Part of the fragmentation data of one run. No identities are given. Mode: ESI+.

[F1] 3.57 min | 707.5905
+++ (40-100%): 704.3658 490.2777 120.0806 644.0121 508.2872 548.3008 572.2252 666.7571 629.3660 637.2141 276.1380 632.1951 678.5513 111.1124 134.0909 530.9050 145.0573 261.1606

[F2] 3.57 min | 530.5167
+++ (40-100%): 173.0928 136.0784 300.1689 444.5453 130.1132 197.1362 499.5096 245.1381 173.1271 413.2773
++ (10-40%): 498.5040 315.1794 470.7216 475.1709 528.2806 216.1416 313.1475 231.1700

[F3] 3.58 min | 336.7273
+++ (40-100%): 312.9110 330.9202 314.9262 188.0747 260.7681
++ (10-40%): 183.1508 277.9245 278.9103 176.9185 272.0523 302.8894 277.8960 124.1114 299.2241 333.1329 168.9187 235.1360 197.9418

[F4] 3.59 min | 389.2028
+++ (40-100%): 149.0236 352.8746 189.0831
++ (10-40%): 309.1210 333.7289 269.8967 302.8715 345.6717 124.0826 129.1005 266.9491 320.8912 370.8875 366.0480 192.0558 348.9058 315.1476 316.8776

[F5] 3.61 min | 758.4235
+++ (40-100%): 288.1577 213.1646 187.1071 185.1660 186.0821 629.4109 680.1697 683.8911 305.2458 447.0623 558.2766 649.2166 616.3466 619.3359
++ (10-40%): 662.2272 494.2296 682.8194 296.2072

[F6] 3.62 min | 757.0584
+++ (40-100%): 187.1091 188.1176 665.3787 185.1669 289.1594 696.6964 547.1318 112.0500 473.2077 719.2968 749.1545 138.0537
++ (10-40%): 272.1147 508.7723 665.8669 551.2594 446.1790 157.1350

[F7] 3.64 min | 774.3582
+++ (40-100%): 501.1927 388.1063 473.1930 572.2261 643.2693 231.0632
++ (10-40%): 569.5528 772.5088 126.0545 771.7596 176.0962 120.0801 365.1462 573.2290 369.2534 705.1795 771.5074 591.8477

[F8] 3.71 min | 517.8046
+++ (40-100%): 201.1242 173.1291 201.0886
++ (10-40%): 174.1348 120.0826 496.3585 277.1145 121.0870 228.1676 383.2810 219.1040 395.4831 468.3756 102.0534 394.9846 498.5069 389.2181 428.0468

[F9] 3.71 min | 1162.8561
+++ (40-100%): 1095.0156 1053.4474 1073.0061 1160.7772 615.7602 1162.8701 698.3889 1144.4735 1151.4661 1159.5343 476.1301 1145.4836 413.8904 988.0782 1159.8756 1161.0959 1020.1006 985.9711

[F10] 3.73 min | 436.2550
+++ (40-100%): 386.1867 209.1074 339.2084 199.0831 120.0771 318.8753
++ (10-40%): 177.1303 186.1285 365.1462 331.8954 370.2829 360.2039 183.1535 344.6845 390.8896 227.1451 233.1522 200.1544

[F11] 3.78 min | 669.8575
+++ (40-100%): 263.1434 120.0780 313.1556
++ (10-40%): 166.0871 265.1442 540.2499 511.7660 590.4154 456.6697 582.1848 662.3303 264.1456 443.2245 452.7145 320.1595 588.9366 668.2791 594.4990

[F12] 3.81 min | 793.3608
+++ (40-100%): 229.1600 777.4926 628.1235 382.1721 413.1498 186.0794 274.1085 676.6915 790.3641 649.8101 157.0826 753.4039
++ (10-40%): 218.1123 695.2474 389.6865 699.7465 226.1204 444.1761

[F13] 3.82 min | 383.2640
+++ (40-100%): 304.2148
++ (10-40%): 304.7164 305.2184 313.2010 262.9290 164.0806 360.2486 262.8613 262.1003 380.9009 113.0614 361.1451 328.3770 115.0766 352.3791 133.0605 182.1530 334.1690

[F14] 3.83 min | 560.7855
+++ (40-100%): 380.1520 223.1113 381.1509 132.1029
++ (10-40%): 411.4606 546.2663 406.4339 453.5152 418.8366 334.7659 393.1514 419.1544 445.2379 460.7147 451.2759 544.2866 489.4937 528.5081

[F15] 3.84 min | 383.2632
+++ (40-100%): 339.8979 304.2105 295.1976 331.3699 263.8883 185.0221 306.1226 260.9256 264.9077 224.9070 115.0722 339.6741 377.8851 238.1237 218.0859 253.1310 304.7140 307.8626

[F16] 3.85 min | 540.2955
+++ (40-100%): 498.4966 507.5008 173.1285 451.4960 480.4862 263.1378 442.4903 508.5066 489.4904 201.1278 159.0944 451.9865
++ (10-40%): 508.0023 498.9988 284.1393 428.8542 502.5825 360.2643

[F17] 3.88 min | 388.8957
+++ (40-100%): 149.0248 354.8849 134.9427 350.8863 365.1500 321.3758 359.8867 274.9052 130.0723 365.2603 261.9102 297.8935 357.1208 198.0286 299.9158 320.0812 276.1578 212.9206

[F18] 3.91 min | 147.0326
+++ (40-100%): 106.0057 124.0158 88.9512 107.0119 115.9684
++ (10-40%): 97.9558 138.9578 133.9802 143.9830 124.9767 100.9927 123.9671 131.9631 125.0177 134.9820 104.0085 142.9864 116.0049

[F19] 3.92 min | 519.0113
+++ (40-100%): 451.5019 480.4856 263.1411 442.4976 229.1260 418.1811 359.7357 470.8684 367.8856 305.1102 219.0981 403.3703 448.9410 487.2199 448.8694 242.1421
++ (10-40%): 387.1723 390.8306

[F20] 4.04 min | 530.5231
+++ (40-100%): 187.1467
++ (10-40%): 426.1672 229.1561 369.0623 263.1388 113.1058 264.1761 474.3080 359.2376 510.0051 395.4712 480.4847 507.2199 507.4912 329.1745 387.8461 511.5319 120.0784

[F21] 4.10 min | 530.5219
+++ (40-100%): 352.1848 442.4892 129.1095 507.4844 227.1871 165.1071 339.8318 508.8234 137.0617 413.1700 417.3472 418.3846 498.4982 507.8431 519.0104 438.8610 457.8443 405.1830

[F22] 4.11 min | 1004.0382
+++ (40-100%): 943.9972 859.4673 138.0571 743.2234 204.0876 355.7081 852.5963 992.2365 350.1746 840.8867 228.1720 943.8919 292.1146 562.2524 316.1659
++ (10-40%): 524.9558 803.6688 171.0672

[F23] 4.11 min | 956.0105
+++ (40-100%): 535.2979 458.2660 890.7039 819.6521 584.3236 261.1250 849.6990 430.2342 751.3578 583.8090 901.3257 917.8436 116.0692 811.4622 863.6265 342.1692 729.4047 369.6857

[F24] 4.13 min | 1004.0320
+++ (40-100%): 943.9985
++ (10-40%): 945.0011 985.3400 204.0872 897.3866 272.1672 628.3679 274.0994 275.1533 977.9386 187.1097 366.1396 314.1273 934.3472 186.0685 782.4615 393.1948 190.0532

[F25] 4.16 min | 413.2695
+++ (40-100%): 370.8853 316.8567 350.8800 292.9092 368.8916 409.7830 334.8615 319.3161
++ (10-40%): 312.8835 336.8922 342.2428 295.8716 372.8869 293.9167 310.9170 353.8825 201.1185 306.9136

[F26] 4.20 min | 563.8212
+++ (40-100%): 351.7074 407.2427 408.2213 302.1775 410.0892 293.1632 294.9105 486.7456 379.7017 315.1935 313.1722 483.8476 173.1350 294.1863 380.2099 433.8888 503.7208 528.9899

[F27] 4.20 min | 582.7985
+++ (40-100%): 582.7968 575.7848 463.7740 503.7700 301.1773 485.8152 272.1049 432.8655 573.8259 233.1623 372.2040 577.8279
++ (10-40%): 581.2487 408.7080 437.8610 502.8815 476.7817 537.8057

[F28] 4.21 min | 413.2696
+++ (40-100%): 334.8620 316.8526 370.8849 368.8896 352.8777 307.9081 327.8831 387.2624 275.1401
++ (10-40%): 363.8847 353.8775 355.8733 249.8550 308.1630 324.2355 320.8614 337.8593 291.9684

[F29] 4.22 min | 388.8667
+++ (40-100%): 149.0246 211.1904 342.9427 383.2000
++ (10-40%): 323.8737 347.4167 328.3878 283.1401 137.1339 215.9515 231.9483 268.9461 328.9073 382.2188 290.8958 360.2530 387.2178 152.9520

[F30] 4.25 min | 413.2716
+++ (40-100%): 370.8808 352.8737 332.8751 334.8618 316.8609 354.8941 289.9180 281.8489 368.1567 314.8514 318.9250 342.9464 302.8825 292.9116 294.9959 316.9230 390.8936 306.9016

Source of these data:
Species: Homo sapiens
Acquired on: maXis
Preparation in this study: Sputum extracted sequentially with ethyl acetate then methanol, dried and redissolved in methanol. Bruker maXis qTOF, water/acetonitrile gradient with 0.1% formic acid, 840 s run, positive ion data-dependent MS/MS.
Method: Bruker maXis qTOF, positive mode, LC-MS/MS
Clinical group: cystic fibrosis
Material: sputum
Extract: ethyl acetate then methanol
Title: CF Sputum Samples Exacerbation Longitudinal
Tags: cystic fibrosis, sputum
